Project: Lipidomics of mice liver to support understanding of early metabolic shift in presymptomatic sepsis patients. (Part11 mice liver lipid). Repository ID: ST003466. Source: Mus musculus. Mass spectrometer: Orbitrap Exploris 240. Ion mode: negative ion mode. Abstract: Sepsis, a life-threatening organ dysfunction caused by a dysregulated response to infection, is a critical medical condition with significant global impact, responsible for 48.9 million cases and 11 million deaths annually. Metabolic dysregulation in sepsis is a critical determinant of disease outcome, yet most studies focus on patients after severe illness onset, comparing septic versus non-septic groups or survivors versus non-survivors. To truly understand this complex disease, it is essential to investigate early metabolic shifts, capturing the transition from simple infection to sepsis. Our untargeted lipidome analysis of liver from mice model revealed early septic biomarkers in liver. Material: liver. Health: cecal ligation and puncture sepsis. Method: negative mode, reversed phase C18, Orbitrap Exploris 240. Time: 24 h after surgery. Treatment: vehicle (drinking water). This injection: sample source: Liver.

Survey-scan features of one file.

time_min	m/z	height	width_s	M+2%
9.41	872.563	3.5e6	14	15
9.41	856.538	5.7e5	14	-
9.43	934.533	1.8e6	14	-
9.43	728.523	6.7e5	10	12
9.46	817.157	1.1e6	12	67
9.46	1002.520	8.9e5	16	20
9.46	940.549	8.5e5	16	-
9.51	961.212	9.2e5	9	68
9.60	206.973	8.5e6	49	-
9.60	599.500	2.3e6	8	9
9.60	249.978	1.9e6	3	-
9.60	671.398	1.8e6	3	38
9.60	661.369	1.6e6	3	63
9.60	221.025	1.4e6	48	-
9.60	681.427	1.3e6	5	12
9.60	235.926	1.2e6	3	-
9.60	239.949	1.0e6	3	-
9.60	231.932	9.6e5	3	-
9.60	225.897	7.3e5	3	-
9.61	650.497	5.8e6	9	8
9.62	572.481	3.8e6	9	35
9.62	652.473	9.4e5	9	11
9.64	582.510	1.7e7	8	8
9.64	922.578	2.3e6	14	-
9.64	1052.536	5.3e5	17	20
9.65	984.549	1.3e6	13	19
9.65	202.079	1.2e6	12	-
9.69	854.591	3.4e7	12	-
9.70	790.539	3.7e7	11	14
9.70	844.562	7.0e5	14	-
9.73	920.496	1.3e6	14	16
9.74	858.526	2.2e6	13	16
9.74	793.548	1.1e6	11	-
9.76	988.484	5.1e5	13	-
9.77	803.105	1.2e6	10	64
9.81	880.606	2.1e6	11	15
9.81	816.554	7.0e5	10	16
9.88	304.914	6.1e5	13	4
10.03	766.539	8.9e5	10	14
10.04	898.578	4.3e6	16	-
10.04	960.549	2.3e6	16	19
10.04	820.563	1.3e6	16	41
10.04	847.580	5.2e5	16	-
10.04	830.488	5.0e5	12	-
10.08	830.591	6.9e7	12	14
10.08	202.079	8.6e5	15	-
10.09	900.584	6.8e5	16	-
10.09	882.553	6.8e5	16	-
10.10	894.155	8.8e5	9	46
10.11	965.195	1.9e6	9	-
10.11	966.195	1.9e6	9	51
10.11	893.155	9.6e5	10	-
10.12	875.145	7.3e5	9	75
10.15	966.565	8.8e5	19	-
10.15	1028.536	8.6e5	19	23
10.16	716.523	1.3e6	14	-
10.20	856.606	1.5e6	12	17
10.22	256.955	1.6e6	16	-
10.22	1025.161	8.8e5	12	94
10.22	346.018	5.1e5	37	-
10.24	210.950	1.7e6	15	-
10.25	299.002	8.0e5	17	-
10.28	304.914	6.1e5	12	-
10.40	928.513	6.7e5	14	-
10.42	743.139	2.7e6	9	53
10.42	897.500	1.6e6	14	-
10.42	964.484	1.2e6	18	-
10.42	824.497	6.4e5	16	-
10.42	903.517	5.4e5	16	-
10.43	834.526	5.3e6	14	-
10.44	850.501	5.0e5	15	-
10.45	766.539	8.6e7	12	12
10.45	1025.253	2.5e7	9	95
10.45	313.078	5.9e6	9	12
10.45	239.060	5.3e6	9	-
10.45	896.496	3.0e6	14	-
10.45	1042.242	1.5e6	12	-
10.45	224.027	5.6e5	9	-
10.45	241.056	5.4e5	9	-
10.46	223.028	4.2e6	10	-
10.46	1016.224	1.9e6	12	-
10.46	387.097	1.8e6	9	20
10.46	297.047	8.6e5	9	18
10.46	836.533	8.2e5	14	-
10.46	1094.241	7.5e5	14	-
10.46	864.506	7.3e5	15	-
10.47	1044.241	1.4e6	12	42
10.47	240.059	6.9e5	9	-
10.47	898.502	5.1e5	14	-
10.48	1124.170	1.3e6	6	83
10.48	1114.140	8.4e5	13	-
10.48	1106.110	6.6e5	14	56
10.49	1116.139	1.1e6	11	46
10.49	1093.240	7.3e5	13	-
10.50	1017.222	2.3e6	12	49
10.50	1015.224	2.0e6	12	-
10.50	1043.243	1.4e6	13	-
10.50	202.079	1.3e6	13	-
10.51	902.513	1.1e6	17	-
10.51	965.488	6.2e5	17	-
10.53	742.539	7.0e5	14	-
10.56	1095.217	2.6e6	16	85
10.57	792.554	2.6e6	10	14
10.66	584.526	5.1e5	11	9
10.85	299.002	6.0e5	36	-
10.86	940.483	5.3e5	12	19
10.86	880.606	5.3e5	12	18
10.87	810.526	1.6e6	12	14
10.88	742.539	1.5e7	11	12
10.88	206.973	4.8e6	35	-
10.88	210.950	1.4e6	36	-
10.88	872.496	9.8e5	11	13
10.89	856.606	3.3e6	13	16
10.89	493.242	1.0e6	17	-
10.90	256.955	1.4e6	37	-
10.95	750.544	5.8e5	11	13
10.98	774.544	1.1e6	11	16
10.98	219.845	5.3e5	154	-
11.68	844.607	6.1e5	14	16
11.73	768.554	1.1e6	12	13
11.88	750.544	9.1e5	13	13
11.97	803.628	7.1e5	13	14
11.97	829.643	5.2e5	13	14
12.03	780.554	6.1e5	12	13
12.47	855.659	5.2e5	14	17
12.50	1035.230	9.4e5	11	70
12.51	832.607	4.3e6	15	14
12.51	900.594	6.2e5	15	-
13.11	493.242	7.7e5	9	-
13.16	1181.128	8.6e5	6	57
13.17	202.079	4.6e6	4	-
13.17	1116.265	2.2e6	5	107
13.17	203.087	9.2e5	4	-
13.17	1189.160	9.1e5	5	78
13.17	304.914	8.3e5	180	-
13.17	241.056	7.2e5	3	-
13.17	1178.123	6.6e5	5	-
13.17	926.610	6.5e5	5	-
13.17	203.074	5.9e5	4	-
13.18	1099.271	2.1e7	4	103
13.18	1169.235	7.0e6	5	102
13.18	239.060	6.4e6	4	-
13.18	223.028	5.9e6	4	-
13.18	1091.241	4.7e6	4	55
13.18	1089.242	3.8e6	4	-
13.18	858.622	2.8e6	6	17
13.18	313.078	2.6e6	4	15
13.18	1167.258	1.3e6	5	-
13.18	387.097	1.2e6	4	24
13.18	240.058	1.0e6	4	-
13.18	1188.159	7.3e5	5	-
13.18	224.027	7.1e5	4	-
13.18	225.025	5.7e5	4	-
13.18	1127.267	5.5e5	4	-
13.19	965.195	3.9e6	3	80
13.19	744.554	1.4e6	7	13
13.19	1180.127	1.2e6	5	-
13.19	1073.167	7.9e5	5	33
13.19	1071.168	7.1e5	5	-
13.20	875.144	1.4e6	4	81
13.20	1079.188	5.7e5	9	82
13.20	1003.170	5.6e5	5	-
13.22	662.573	5.6e5	5	-
13.26	843.660	6.0e5	5	20
13.26	1011.200	5.3e5	5	95
13.27	794.570	2.4e6	4	14
13.27	493.242	8.7e5	14	8
13.27	817.644	6.8e5	5	14
13.29	877.144	5.4e5	4	26
13.38	770.570	7.1e5	4	14
13.39	1025.162	3.3e6	5	95
13.39	778.575	6.5e5	5	11
13.40	802.575	1.1e6	4	15
13.40	1139.154	7.9e5	5	91
13.42	951.233	7.8e5	4	77
13.44	1011.200	1.0e6	8	87
13.48	1079.188	1.8e6	5	104
13.48	1001.171	1.2e6	5	109
13.49	965.195	5.0e6	4	-
13.49	968.193	2.4e6	4	26
13.49	875.145	1.8e6	4	68
13.49	1028.188	8.9e5	4	73
13.49	1024.176	6.4e5	5	-
13.52	941.205	9.8e5	3	93
13.53	951.234	4.2e6	4	79
13.53	1019.221	1.3e6	3	77
13.56	1109.249	1.5e6	3	83
13.57	965.195	5.5e6	4	86
13.57	875.144	2.0e6	3	-
13.57	876.145	1.9e6	4	46
13.57	1011.200	1.4e6	3	98
13.58	925.662	3.7e6	5	24
13.58	1025.162	1.2e6	8	-
13.58	987.633	7.3e5	5	-
13.58	915.631	5.8e5	5	-
13.58	778.575	5.6e5	5	-
13.59	857.675	2.2e7	5	14
13.59	202.079	2.7e6	5	-
13.59	1241.277	1.6e6	5	-
13.59	1263.177	1.1e6	5	58
